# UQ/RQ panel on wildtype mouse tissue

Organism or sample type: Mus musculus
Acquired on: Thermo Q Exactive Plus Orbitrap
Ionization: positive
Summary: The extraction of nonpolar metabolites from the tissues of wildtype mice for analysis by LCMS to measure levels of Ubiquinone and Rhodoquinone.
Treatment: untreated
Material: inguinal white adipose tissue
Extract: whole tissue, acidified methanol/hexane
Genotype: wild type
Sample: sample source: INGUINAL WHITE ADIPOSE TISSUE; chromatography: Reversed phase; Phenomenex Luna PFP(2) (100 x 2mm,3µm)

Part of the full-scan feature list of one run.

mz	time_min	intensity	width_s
778.6	9.72	1.1e4	3
645.7	9.72	1.1e4	2
619.7	9.72	9.5e3	1
664.5	9.72	3.0e4	1
676.7	9.72	2.6e4	2
613.7	9.72	2.2e4	2
681.7	9.72	2.0e4	1
786.6	9.72	1.9e4	7
700.7	9.72	1.8e4	2
617.8	9.72	1.7e4	1
706.7	9.72	1.7e4	3
661.7	9.72	1.7e4	2
817.6	9.72	1.6e4	3
611.7	9.72	1.6e4	2
699.8	9.72	1.5e4	1
708.6	9.72	1.5e4	3
718.7	9.72	1.4e4	3
824.6	9.72	1.4e4	3
654.8	9.72	1.4e4	1
900.8	9.72	1.4e4	2
656.7	9.72	1.4e4	2
744.7	9.72	1.3e4	1
685.7	9.72	1.3e4	1
833.6	9.72	1.3e4	3
764.6	9.72	1.2e4	2
638.7	9.72	1.0e4	1
733.7	9.72	1.0e4	1
759.6	9.72	9.4e3	10
894.7	9.72	3.5e4	1
919.7	9.72	3.3e4	2
623.7	9.72	3.2e4	1
626.8	9.72	2.6e4	2
688.7	9.72	2.5e4	2
625.8	9.72	2.4e4	2
691.7	9.72	2.3e4	2
677.7	9.72	2.0e4	2
812.6	9.72	1.8e4	3
709.7	9.72	1.7e4	2
697.7	9.72	1.7e4	2
680.7	9.72	1.7e4	2
708.7	9.72	1.7e4	2
842.7	9.72	1.6e4	2
647.8	9.72	1.6e4	1
841.7	9.72	1.6e4	1
649.7	9.72	1.5e4	1
727.7	9.72	1.5e4	2
675.7	9.72	1.5e4	1
659.7	9.72	1.5e4	1
748.7	9.72	1.4e4	2
728.7	9.72	1.4e4	2
721.7	9.72	1.4e4	2
687.7	9.72	1.4e4	1
745.6	9.72	1.3e4	9
642.7	9.72	1.3e4	1
615.7	9.72	1.3e4	2
730.7	9.72	1.3e4	2
641.7	9.72	1.3e4	3
694.7	9.72	1.2e4	3
729.7	9.72	1.2e4	2
743.7	9.72	1.2e4	2
628.8	9.72	1.2e4	2
755.7	9.72	1.2e4	1
791.7	9.72	1.0e4	1
782.6	9.72	1.0e4	4
683.7	9.72	1.0e4	1
657.0	9.72	9.8e3	2
766.7	9.72	9.8e3	1
615.1	9.72	9.7e3	1
684.7	9.72	9.2e3	1
714.7	9.72	8.8e3	1
678.7	9.73	2.3e4	2
630.8	9.73	1.8e4	1
814.6	9.73	1.8e4	8
830.6	9.73	1.8e4	2
629.8	9.73	1.7e4	1
726.7	9.73	1.7e4	2
939.8	9.73	1.6e4	2
620.8	9.73	1.6e4	2
808.6	9.73	1.4e4	2
862.6	9.73	1.4e4	2
720.7	9.73	1.3e4	2
725.7	9.73	1.3e4	2
746.6	9.73	1.3e4	4
754.7	9.73	1.3e4	3
780.7	9.73	1.3e4	2
731.7	9.73	1.3e4	3
878.6	9.73	1.1e4	1
608.8	9.73	1.0e4	3
711.7	9.73	9.9e3	3
623.0	9.73	9.2e3	2
624.7	9.73	2.4e4	1
658.8	9.73	1.7e4	2
717.7	9.73	1.6e4	2
672.7	9.73	1.5e4	2
798.6	9.73	1.5e4	3
671.8	9.73	1.5e4	1
616.8	9.73	1.4e4	1
666.6	9.73	1.4e4	2
700.8	9.73	1.3e4	1
618.8	9.73	1.3e4	2
704.7	9.73	1.3e4	2
756.7	9.73	1.2e4	3
750.7	9.73	1.2e4	2
639.7	9.73	1.2e4	1
860.6	9.73	1.2e4	2
724.7	9.73	1.1e4	2
779.6	9.73	1.1e4	4
651.6	9.73	8.9e3	1
739.7	9.73	8.8e3	2
689.8	9.73	2.3e4	0
663.7	9.73	2.2e4	1
635.8	9.73	1.7e4	2
643.7	9.73	1.3e4	2
875.6	9.73	1.2e4	1
888.8	9.73	1.1e4	1
655.8	9.73	1.1e4	2
650.7	9.73	1.1e4	1
674.8	9.73	1.0e4	1
609.8	9.73	9.3e3	3
742.7	9.73	9.2e3	1
722.7	9.73	9.1e3	2
846.6	9.73	1.7e4	2
672.8	9.73	1.1e4	1
611.8	9.73	1.1e4	1
621.4	9.73	1.0e4	3
664.6	9.74	2.6e4	2
937.7	9.74	1.6e4	1
603.8	9.74	1.4e4	1
844.6	9.74	1.4e4	6
670.8	9.74	1.3e4	2
619.8	9.74	1.3e4	2
823.7	9.74	1.1e4	2
671.8	9.74	1.1e4	1
634.5	9.74	1.0e4	3
755.7	9.74	9.6e3	1
744.7	9.74	9.1e3	1
895.7	9.74	4.0e4	2
894.7	9.74	2.7e4	1
626.8	9.74	1.7e4	1
617.8	9.74	1.4e4	1
758.6	9.74	1.4e4	2
914.8	9.74	1.3e4	2
615.8	9.74	9.5e3	2
605.5	9.74	2.7e4	2
870.7	9.74	1.9e4	2
899.8	9.74	1.1e4	1
642.4	9.74	8.8e3	2
605.7	9.74	2.6e4	1
604.7	9.74	2.0e4	1
784.6	9.74	1.0e4	2
626.4	9.74	1.0e4	3
669.8	9.74	9.6e3	3
872.8	9.75	2.5e4	14
768.6	9.75	1.2e4	5
843.7	9.75	1.0e4	2
601.5	9.75	4.0e4	1
777.6	9.75	8.9e3	4
614.6	9.75	1.6e4	1
744.6	9.75	2.4e4	6
760.6	9.76	3.4e4	12
734.6	9.76	2.0e4	15
815.7	9.76	1.1e4	1
604.5	9.76	2.2e4	3
685.4	9.76	1.1e4	2
605.5	9.77	4.0e4	1
758.6	9.77	1.7e4	4
703.5	9.77	1.4e4	6
846.6	9.78	1.3e4	1
815.7	9.78	1.4e4	2
818.6	9.78	1.2e4	6
735.6	9.78	9.9e3	8
782.6	9.78	9.8e3	6
836.5	9.78	2.7e4	10
606.6	9.78	2.0e4	4
758.6	9.78	1.7e4	1
675.5	9.79	9.6e3	11
841.6	9.79	8.8e3	6
846.6	9.79	1.1e4	1
749.5	9.80	1.0e4	9
605.6	9.82	3.4e4	1
627.5	9.82	2.5e4	15
846.6	9.82	1.1e4	1
758.6	9.82	1.2e4	1
606.6	9.83	1.5e4	1
604.5	9.83	1.3e4	3
818.6	9.83	1.0e4	6
815.7	9.83	1.2e4	6
887.6	9.83	9.3e3	14
605.6	9.84	3.2e4	1
604.5	9.85	1.3e4	1
840.6	9.85	1.4e4	12
846.6	9.86	9.3e3	3
604.5	9.87	1.1e4	8
788.6	9.87	1.3e4	1
605.5	9.88	2.6e4	1
758.6	9.90	1.3e4	4
703.5	9.91	9.5e3	7
605.6	9.92	2.7e4	1
758.6	9.92	1.2e4	2
872.7	9.93	8.7e3	7
605.5	9.93	3.1e4	1
758.6	9.94	1.3e4	2
664.5	9.95	1.5e4	10
610.2	9.95	1.4e4	10
815.7	9.95	1.0e4	3
605.5	9.96	3.1e4	1
603.5	9.96	2.4e4	3
788.6	9.96	1.5e4	8
606.6	9.98	1.2e4	2
604.5	9.99	9.5e3	3
664.5	10.01	1.3e4	2
606.7	10.01	9.5e3	2
603.5	10.01	1.8e4	1
771.5	10.01	8.9e3	3
909.5	10.02	1.0e4	3
614.8	10.02	9.8e3	1
634.9	10.02	9.4e3	1
624.9	10.03	1.2e4	2
603.5	10.04	1.7e4	1
603.5	10.05	1.9e4	2
663.5	10.05	1.7e4	4
904.6	10.05	9.5e3	8
611.2	10.06	1.2e4	13
605.5	10.06	2.1e4	1
815.7	10.07	9.4e3	2
764.5	10.08	1.1e4	11
605.5	10.08	2.4e4	1
815.7	10.09	1.0e4	1
605.5	10.09	2.4e4	1
815.7	10.11	1.2e4	1
612.2	10.12	9.5e3	21
720.6	10.13	1.2e4	35
605.5	10.13	2.5e4	1
604.5	10.14	1.1e4	8
603.5	10.15	2.5e4	5
815.7	10.16	1.2e4	6
788.6	10.17	1.3e4	2
605.5	10.20	2.4e4	1
603.5	10.20	2.2e4	2
788.6	10.21	1.7e4	6
758.6	10.21	1.4e4	11
605.5	10.22	2.4e4	1
760.6	10.23	2.1e4	1
610.2	10.23	2.0e4	20
605.5	10.23	2.5e4	2
758.6	10.24	1.3e4	6
815.7	10.24	1.2e4	4
611.2	10.25	1.2e4	6
604.5	10.25	1.0e4	6
601.5	10.25	2.0e4	12
605.5	10.26	2.5e4	1
765.5	10.27	9.3e3	33
605.5	10.27	2.6e4	1
603.5	10.27	2.1e4	3
603.5	10.30	2.0e4	4
605.5	10.30	2.0e4	1
664.5	10.31	2.2e4	17
610.2	10.31	1.8e4	1
766.5	10.31	1.4e4	19
815.7	10.31	1.1e4	1
602.5	10.31	1.1e4	5
605.5	10.32	2.5e4	1
744.6	10.33	1.2e4	29
610.2	10.33	1.8e4	1
815.7	10.33	1.3e4	2
605.5	10.33	2.5e4	1
760.6	10.34	2.3e4	28
766.5	10.35	1.3e4	3
605.5	10.35	2.4e4	1
603.5	10.35	1.9e4	2
836.5	10.36	1.4e4	19
634.5	10.37	9.1e3	6
846.6	10.37	9.4e3	36
764.5	10.37	1.7e4	37
605.5	10.38	2.3e4	2
815.7	10.38	1.1e4	1
612.2	10.39	9.8e3	21
611.2	10.39	1.2e4	4
766.5	10.39	1.3e4	1
815.7	10.39	1.0e4	1
605.5	10.40	2.2e4	1
603.5	10.41	1.9e4	1
603.5	10.42	1.6e4	1
605.5	10.42	2.3e4	1
815.7	10.43	1.2e4	2
606.6	10.44	9.7e3	1
604.5	10.44	8.7e3	9
601.5	10.44	1.8e4	4
605.5	10.44	2.5e4	2
664.5	10.44	2.4e4	15
708.5	10.44	1.3e4	36
620.4	10.45	1.5e4	26
611.2	10.45	1.1e4	7
606.6	10.46	1.2e4	2
610.2	10.46	1.9e4	1
815.7	10.47	1.4e4	5
766.5	10.47	1.3e4	5
758.6	10.47	1.3e4	38
836.5	10.47	1.2e4	3
605.5	10.48	2.2e4	1
610.2	10.48	1.7e4	1
786.6	10.49	9.8e3	29
605.5	10.49	2.4e4	2
610.2	10.50	1.7e4	1
761.6	10.50	1.1e4	49
678.5	10.51	1.2e4	18
634.5	10.51	1.1e4	13
606.6	10.52	1.1e4	6
611.2	10.53	1.1e4	2
605.5	10.54	2.2e4	2
610.2	10.55	1.9e4	7
601.5	10.55	1.6e4	6
759.2	10.55	1.1e4	40
605.5	10.56	2.2e4	2
611.2	10.56	1.2e4	2
611.2	10.57	8.8e3	1
815.7	10.58	1.1e4	5
605.5	10.58	2.2e4	1
603.5	10.59	2.1e4	8
605.5	10.60	2.5e4	1
611.3	10.61	9.7e3	1
766.5	10.61	1.4e4	7
603.5	10.61	1.7e4	1
815.7	10.62	1.2e4	2
605.5	10.62	2.2e4	1
748.5	10.62	1.1e4	9
628.5	10.62	9.5e3	20
766.5	10.63	1.5e4	2
605.5	10.63	2.4e4	2
603.5	10.64	1.8e4	5
601.5	10.64	1.6e4	9
815.7	10.64	1.1e4	1
610.2	10.64	1.6e4	1
611.2	10.65	1.2e4	8
610.2	10.65	1.5e4	3
605.5	10.67	2.0e4	1
836.5	10.68	1.3e4	11
604.5	10.68	9.2e3	7
605.5	10.68	2.2e4	1
815.7	10.68	1.2e4	2
605.5	10.69	2.1e4	1
815.7	10.71	1.3e4	3
610.2	10.71	1.7e4	3
749.5	10.71	1.1e4	14
625.4	10.71	9.1e3	1
740.5	10.72	9.9e3	28
606.6	10.72	8.8e3	4
605.5	10.74	2.1e4	2
748.5	10.74	1.4e4	6
815.7	10.74	1.0e4	2
612.2	10.74	9.3e3	6
759.6	10.74	8.8e3	17
603.5	10.75	1.8e4	6
620.4	10.75	1.5e4	21
611.2	10.76	1.1e4	8
766.5	10.76	1.6e4	7
605.5	10.77	2.1e4	2
605.5	10.79	1.8e4	1
815.7	10.80	1.0e4	1
605.5	10.80	1.8e4	1
612.2	10.81	8.8e3	5
605.5	10.82	2.0e4	2
815.7	10.83	9.0e3	2
760.6	10.84	2.2e4	9
684.2	10.84	2.1e4	71
603.5	10.85	1.7e4	4
760.6	10.85	1.9e4	2
634.5	10.85	1.3e4	46
759.2	10.87	1.1e4	13
760.6	10.89	1.9e4	5
629.1	10.91	9.9e3	9
628.1	10.93	8.7e3	8
611.2	10.95	9.1e3	6
601.5	10.96	1.3e4	11
760.6	10.96	1.5e4	1
605.5	10.97	1.8e4	3
603.5	10.98	1.6e4	2
605.5	10.99	1.7e4	1
815.7	11.00	8.7e3	4
605.5	11.00	1.5e4	1
760.6	11.03	1.9e4	7
603.5	11.03	1.7e4	2
605.5	11.04	1.8e4	3
759.2	11.05	1.1e4	9
815.7	11.06	9.2e3	1
605.5	11.06	1.6e4	1
603.5	11.07	1.4e4	1
605.5	11.08	1.5e4	1
815.7	11.09	1.0e4	2
605.5	11.10	1.9e4	2
761.6	11.12	9.9e3	19
815.7	11.12	1.2e4	1
610.2	11.13	1.9e4	29
606.6	11.13	8.7e3	3
603.5	11.14	1.6e4	4
605.5	11.14	1.8e4	1
815.7	11.15	1.0e4	3
605.5	11.16	1.5e4	1
760.2	11.16	1.1e4	81
605.5	11.16	1.7e4	1
